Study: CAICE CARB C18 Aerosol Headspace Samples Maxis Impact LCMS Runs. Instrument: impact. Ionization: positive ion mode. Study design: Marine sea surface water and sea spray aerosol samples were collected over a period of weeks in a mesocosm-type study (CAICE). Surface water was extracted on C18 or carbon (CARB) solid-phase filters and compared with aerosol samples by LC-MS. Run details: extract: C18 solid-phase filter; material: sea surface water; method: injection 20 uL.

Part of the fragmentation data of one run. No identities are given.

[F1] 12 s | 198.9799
40-100%: 98.9733
10-40%: 99.9767, 111.9828, 114.9465, 114.9678, 116.9701, 116.9895, 132.9579, 134.9540, 135.0008, 142.9499, 146.9546, 152.9746, 161.9769

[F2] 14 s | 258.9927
40-100%: 98.9744
10-40%: 136.9207, 138.9222, 143.0123, 154.9302, 155.9710, 158.9214, 158.9969, 161.0367, 172.9416, 177.0084, 182.9990, 243.0253
0-10%: 132.9574

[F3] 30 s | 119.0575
40-100%: 119.0603
10-40%: 92.0474
0-10%: 91.0372, 93.0497, 102.0361

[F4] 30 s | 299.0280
40-100%: 198.9926, 208.9874
10-40%: 199.9996, 200.9934, 210.9887
0-10%: 111.8631, 132.9587, 176.0294, 177.9236, 193.0269, 202.0002, 210.1297, 210.1902, 240.0705

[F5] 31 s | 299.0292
40-100%: 198.9925, 200.9936, 208.9871
10-40%: 200.0042, 210.9879, 299.0323
0-10%: 81.1098, 161.0168, 161.0622, 172.0057, 182.9832, 209.9830, 212.0020, 240.1416

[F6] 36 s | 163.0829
40-100%: 132.0679, 145.0760
10-40%: 131.0606, 133.0713, 146.0819
0-10%: 49.0339, 58.9779, 79.9764, 92.0477, 103.0584, 118.0641, 119.0579, 120.0769, 144.9822

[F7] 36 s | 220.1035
40-100%: 146.0713, 147.0790, 160.0867
10-40%: 133.0763, 148.0871, 174.1047, 202.0983
0-10%: 98.9673, 120.9742, 145.0134, 159.0754, 163.0215, 187.0839, 205.0986

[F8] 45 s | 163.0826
40-100%: 145.0752
10-40%: 75.1103, 92.0472, 119.0589, 121.0593, 146.0894, 147.0806
0-10%: 56.9190, 144.8432, 146.0804, 148.0946, 161.1099

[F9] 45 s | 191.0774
40-100%: 131.0600, 145.0769, 173.0716
10-40%: 132.0653
0-10%: 92.0449, 92.0637, 104.0497, 110.1325, 130.9076, 132.0911, 146.0814, 173.1060, 174.0762, 189.1039

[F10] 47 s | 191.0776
40-100%: 131.0608, 173.0696
10-40%: 132.0684, 145.0757
0-10%: 50.0783, 100.9175, 104.0509, 133.0774, 146.0786, 150.9713, 160.0610, 161.0686, 174.0714, 191.0804

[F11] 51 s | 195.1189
40-100%: 131.0605
10-40%: 104.0516, 132.0646
0-10%: 55.8914, 59.0635, 105.1136, 130.9601, 132.9566, 161.0697

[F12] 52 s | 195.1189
40-100%: 131.0593, 132.0595
10-40%: 104.0489, 111.9888, 167.1092, 193.0963
0-10%: 94.0446, 105.0586, 121.0639, 132.9589, 164.0714

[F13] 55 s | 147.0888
40-100%: 132.0686, 147.0910
10-40%: 119.0560, 131.0605
0-10%: 48.0652, 61.0345, 69.0056, 104.0459, 104.0702, 125.9723, 132.1049, 133.0742

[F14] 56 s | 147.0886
40-100%: 131.0594, 132.0681, 147.0917
10-40%: 119.0603
0-10%: 58.0393, 64.9085, 72.0940, 96.9263, 104.0507, 109.8949, 120.0604, 133.0728, 145.0728, 145.0819

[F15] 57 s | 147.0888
40-100%: 131.0603, 132.0683, 147.0921
10-40%: 119.0592
0-10%: 61.0392, 64.9565, 75.0948, 92.0457, 104.0478, 105.0585, 111.0591, 130.9054, 133.0718, 145.0741

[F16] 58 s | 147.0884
40-100%: 131.0604, 132.0679
10-40%: 119.0600, 133.0721, 147.0915
0-10%: 75.9902, 78.8776, 95.1315, 104.0506, 107.8696, 115.8395, 121.9626, 128.9899, 144.9846

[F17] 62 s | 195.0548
40-100%: 150.0251
10-40%: 118.0512, 151.0309
0-10%: 96.9988, 106.0503, 106.0679, 123.0502, 149.0171, 152.0251, 159.0044, 163.0356, 164.0402, 176.9332, 179.0397

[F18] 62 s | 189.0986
40-100%: 131.0610
10-40%: 119.0567, 132.0670, 133.0782, 145.0759, 146.0865, 171.0913
0-10%: 92.0668, 104.0479, 132.9589, 161.1077, 169.0818, 170.1088, 173.0707

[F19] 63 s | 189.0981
40-100%: 131.0602, 132.0677
10-40%: 104.0481, 145.0760
0-10%: 109.0543, 119.0582, 121.9912, 133.0729, 146.0814, 147.0898, 156.0681, 171.0908, 172.0944, 173.1030

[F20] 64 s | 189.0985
40-100%: 131.0602, 132.0676, 145.0754
10-40%: 104.0482, 133.0733, 146.0818
0-10%: 105.0667, 119.0158, 119.0582, 156.0694, 157.0736, 158.0843, 171.0918, 173.1075

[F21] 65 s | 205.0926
40-100%: 132.0692, 159.0924, 187.0870
10-40%: 131.0606, 160.0953
0-10%: 130.0681, 133.0737, 145.0773, 157.0795, 159.1189, 187.0485, 188.0913, 188.1271, 205.0954

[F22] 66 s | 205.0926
40-100%: 159.0922, 187.0875
10-40%: 131.0602, 132.0676
0-10%: 75.0725, 103.9709, 104.0460, 116.9573, 118.0491, 119.0550, 133.0719, 158.8941, 159.0690, 160.0957

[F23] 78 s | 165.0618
40-100%: 92.0476, 109.0752, 119.0604
10-40%: 57.0842, 93.0538, 108.0658
0-10%: 47.9274, 50.0333, 109.1166, 110.0775, 119.0874, 137.0684, 146.1050, 149.0814

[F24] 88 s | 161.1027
40-100%: 145.0752, 146.0858
10-40%: 92.0553, 117.1487, 119.0584, 120.0681, 135.0606
0-10%: 144.0594, 144.8553, 149.9932

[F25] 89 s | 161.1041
40-100%: 145.0754, 146.0832
10-40%: 161.1063
0-10%: 58.9963, 92.0522, 118.0502, 118.8771, 119.0575, 120.1118, 131.0716, 132.0706, 143.0017, 145.0374, 147.0834

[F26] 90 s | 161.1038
40-100%: 145.0765, 146.0833
10-40%: 119.0600, 161.1066
0-10%: 46.0111, 50.9349, 70.0471, 124.0226, 135.1602, 141.8389, 145.0422, 145.1596, 147.0706, 147.0899

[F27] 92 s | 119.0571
40-100%: 119.0601
10-40%: 92.0473
0-10%: 102.0314

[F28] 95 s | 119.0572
40-100%: 119.0586
10-40%: 103.9324
0-10%: 57.9893, 85.8775, 92.0458

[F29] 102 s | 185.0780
40-100%: 131.0600, 158.0699
10-40%: 98.0692, 143.0588, 144.0786, 145.0039, 157.0695, 159.0747

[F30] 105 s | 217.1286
40-100%: 131.0607, 132.0663, 145.0763, 199.1205
10-40%: 53.8920, 98.9732, 102.1198, 117.0025, 142.9533, 146.0831, 157.0844, 169.0773, 173.1184, 173.9148

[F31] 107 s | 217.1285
40-100%: 132.0681
10-40%: 131.0606, 133.0719, 145.0746, 173.1040, 199.1231
0-10%: 119.0578, 146.0844, 158.0860, 159.0885, 169.0766, 171.0931, 183.0909, 200.1236

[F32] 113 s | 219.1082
40-100%: 132.0687, 173.1080, 201.1030
10-40%: 131.0611, 145.0750, 158.0840, 159.0945, 174.1125
0-10%: 98.9719, 133.0757, 146.0757, 156.0842, 202.1055, 217.1344

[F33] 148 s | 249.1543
40-100%: 131.0601, 132.0671, 213.1425, 231.1499
10-40%: 133.0787, 157.0795, 169.0738, 169.0997, 171.0867, 171.1435, 172.0996, 185.1097, 201.1354, 232.1478

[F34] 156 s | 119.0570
40-100%: 119.0589
10-40%: 91.0411, 92.0480
0-10%: 93.0022, 98.1302

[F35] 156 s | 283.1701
40-100%: 131.0616, 147.0888, 160.0863, 253.1449
10-40%: 104.0520, 107.0601, 220.0982, 223.0933, 238.1181, 249.1132, 254.1530, 263.1394, 266.1170, 281.1396

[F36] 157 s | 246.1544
40-100%: 201.1398, 229.1344
10-40%: 131.0598, 132.0687, 133.0754, 145.0766, 202.1432, 230.1362
0-10%: 146.0795, 157.0769, 159.0907, 187.1225, 199.1186, 231.1371

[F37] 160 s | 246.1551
40-100%: 132.0670, 201.1408, 229.1346
10-40%: 122.0923, 131.0613, 133.0718, 145.0771, 172.0997, 173.1059, 198.1191, 202.1428, 227.1476, 229.1853, 230.1429

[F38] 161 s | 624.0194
40-100%: 622.0295
10-40%: 540.0046
0-10%: 289.9461, 331.9510, 353.9575, 393.9711, 395.9647, 413.9788, 455.9902, 475.9923, 477.9886, 541.0070, 558.0156, 624.0281

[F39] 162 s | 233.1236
40-100%: 132.0673, 187.1238, 215.1183
10-40%: 131.0593, 145.0766, 173.1072, 175.1240, 188.1253
0-10%: 119.0584, 133.0710, 146.0853, 159.0929, 204.1499, 216.1188

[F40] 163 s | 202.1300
40-100%: 146.0714, 147.0787
10-40%: 160.0864, 173.0959
0-10%: 133.0639, 145.0706, 148.0816, 157.0774, 159.0807, 161.0921, 172.0827, 185.1073, 186.1041, 187.1113

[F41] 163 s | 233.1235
40-100%: 132.0679, 187.1238, 215.1192
10-40%: 131.0616, 145.0763, 146.0869, 171.0899, 173.1057, 175.1240, 188.1290
0-10%: 88.9922, 119.0621, 159.0976, 216.1206

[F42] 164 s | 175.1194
40-100%: 132.0696
10-40%: 131.0613
0-10%: 62.9196, 67.8967, 91.9524, 98.9752, 119.0563, 130.9169, 132.0182, 132.0967, 133.0733, 136.1120, 143.0564, 145.0925

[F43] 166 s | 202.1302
40-100%: 146.0720, 147.0793
10-40%: 148.0830, 160.0875
0-10%: 119.0607, 133.0645, 157.0763, 159.0795, 161.0935, 172.0868, 173.0946, 185.1077, 186.1053, 187.1100

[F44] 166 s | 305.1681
40-100%: 131.0620, 132.0651, 145.0809, 172.0997, 173.1083, 187.1246, 215.1167, 229.1343
10-40%: 114.0635, 159.0925, 195.0966, 216.1482, 258.0631, 269.9037

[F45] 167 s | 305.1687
40-100%: 119.0591, 132.0688, 145.0759, 146.0858, 158.9819, 165.1051, 171.1031, 173.1089, 179.0450, 187.1194, 201.1508, 215.1285, 248.1111, 263.1125

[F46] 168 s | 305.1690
40-100%: 133.0760, 145.0770, 146.0841, 173.1078, 261.1108, 289.1451
10-40%: 130.0628, 132.0658, 154.1202, 159.0831, 174.1091, 211.1009, 258.0557, 290.1474

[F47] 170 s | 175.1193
40-100%: 132.0683
10-40%: 131.0602, 133.0707, 145.0759
0-10%: 73.9532, 91.1076, 92.0452, 98.9752, 105.0535, 108.0867, 119.0608, 131.9543, 132.1691, 159.0923

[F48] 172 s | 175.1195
40-100%: 132.0678
10-40%: 131.0607, 145.0773
0-10%: 102.0435, 105.0535, 119.0597, 120.0621, 130.9442, 133.0709, 133.9635, 146.0821, 147.0886, 169.0196, 173.1448

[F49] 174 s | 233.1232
40-100%: 173.1073, 201.1021
10-40%: 131.0609, 132.0685, 145.0805, 174.1120
0-10%: 110.1035, 133.0702, 158.9443, 159.0898, 172.9381, 187.1211, 202.1037, 212.9645

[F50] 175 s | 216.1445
40-100%: 160.0860, 161.0949, 174.1012, 201.1288
10-40%: 98.9732, 119.0592, 132.0687, 134.1240, 159.0746, 159.8858, 172.0913, 187.1126, 189.1402, 199.1273

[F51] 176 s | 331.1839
40-100%: 199.1254
10-40%: 105.0405, 132.0674, 133.0742, 145.0765, 149.0631, 184.1010, 187.1220
0-10%: 106.0393, 131.0593, 171.0968, 201.1201, 233.2037, 329.1804

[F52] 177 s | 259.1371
40-100%: 243.1500
10-40%: 131.0604, 132.0672, 145.0759, 215.1549, 244.1529
0-10%: 98.9740, 133.0735, 146.0817, 159.0900, 199.1238, 201.1436, 216.1565, 242.1645

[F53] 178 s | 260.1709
40-100%: 243.1511
10-40%: 132.0686, 145.0769, 215.1560, 244.1534
0-10%: 131.0605, 133.0727, 146.0813, 159.0929, 171.0937, 201.1406, 216.1583, 242.1660, 245.1549

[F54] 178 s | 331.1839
40-100%: 199.1250
10-40%: 132.0681, 133.0765, 200.1254
0-10%: 119.0594, 131.0592, 132.0869, 149.0622, 163.0700, 173.1109, 184.0997, 187.1225, 197.1084, 214.1591

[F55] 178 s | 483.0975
40-100%: 291.0327, 301.0240
10-40%: 210.1309, 237.8855, 268.8954, 290.0233, 292.0347, 293.0309, 294.0237, 300.0123, 303.0275
0-10%: 294.1602, 294.9963, 334.9768

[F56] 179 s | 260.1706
40-100%: 215.1545, 243.1505
10-40%: 132.0686, 145.0768, 244.1535
0-10%: 131.0600, 133.0729, 146.0805, 158.0835, 159.0908, 173.1087, 201.1400, 216.1590, 245.1547

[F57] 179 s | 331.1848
40-100%: 199.1233
10-40%: 131.0572, 132.0675, 133.0774, 145.0745, 200.1255, 213.1438
0-10%: 50.0319, 158.8743, 171.0877, 172.0946, 179.9991, 184.1020, 202.1478

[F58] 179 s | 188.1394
40-100%: 160.1118
10-40%: 58.0394, 104.0562, 119.0605, 130.0659, 132.0703, 142.9496, 146.0954, 158.0986, 159.0898, 161.1159, 172.1166, 173.0743, 186.1223

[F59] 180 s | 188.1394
40-100%: 160.1149
10-40%: 47.9082, 118.0646, 132.0697, 132.1028, 143.0589, 144.0644, 144.0841, 145.0748, 146.0780, 147.1041, 158.0906, 161.1145, 172.1092

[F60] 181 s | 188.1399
40-100%: 188.1439
10-40%: 145.0748, 160.1115
0-10%: 129.0691, 131.0649, 132.0698, 133.0751, 144.0810, 157.8356, 162.1139, 163.0266, 164.0209, 165.0055, 181.9357
